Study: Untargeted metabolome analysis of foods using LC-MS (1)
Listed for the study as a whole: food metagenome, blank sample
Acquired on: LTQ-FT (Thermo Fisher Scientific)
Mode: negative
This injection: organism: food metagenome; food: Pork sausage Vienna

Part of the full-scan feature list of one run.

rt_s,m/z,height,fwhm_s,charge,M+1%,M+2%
1179,612.651,2.2e4,17,-,-,-
1179,519.215,2.2e4,17,1,25,-
1179,747.095,2.2e4,17,-,-,-
1179,562.076,2.2e4,17,-,-,-
1179,560.325,2.2e4,17,-,-,-
1179,1124.128,2.1e4,15,-,-,-
1179,655.113,2.0e4,20,1,22,-
1179,677.028,1.9e4,17,-,-,-
1179,561.199,1.9e4,17,-,-,-
1179,1127.652,1.9e4,13,-,-,-
1179,516.976,1.9e4,17,-,-,-
1179,748.650,1.9e4,17,-,-,-
1179,673.226,1.9e4,20,-,-,-
1179,1361.382,1.8e4,11,1,55,-
1179,675.756,1.7e4,17,-,-,-
1179,1201.379,1.7e4,15,1,112,56
1179,1095.349,1.6e4,22,-,-,-
1179,1122.375,1.6e4,15,-,-,-
1179,563.838,1.5e4,17,-,-,-
1179,846.080,1.5e4,17,-,-,-
1179,847.076,1.5e4,20,-,-,-
1179,610.571,1.5e4,17,-,-,-
1179,573.111,1.5e4,15,1,23,-
1179,481.137,1.5e4,20,-,-,-
1179,1125.887,1.4e4,13,-,-,-
1179,666.225,1.2e4,15,-,-,-
1179,845.086,1.2e4,13,-,-,-
1179,682.207,1.2e4,15,-,-,-
1179,518.467,1.2e4,20,-,-,-
1179,966.132,1.2e4,17,-,-,-
1179,518.841,1.2e4,20,-,-,-
1179,613.696,1.2e4,20,-,-,-
1179,615.797,1.1e4,20,-,-,-
1179,1343.903,1.1e4,15,-,-,-
1179,483.075,1.1e4,17,-,-,-
1179,1348.941,1.0e4,15,-,-,-
1179,519.590,1.0e4,15,2,52,-
1179,666.176,9.9e3,15,-,-,-
1179,482.104,9.9e3,20,-,-,-
1179,483.725,9.8e3,20,-,-,-
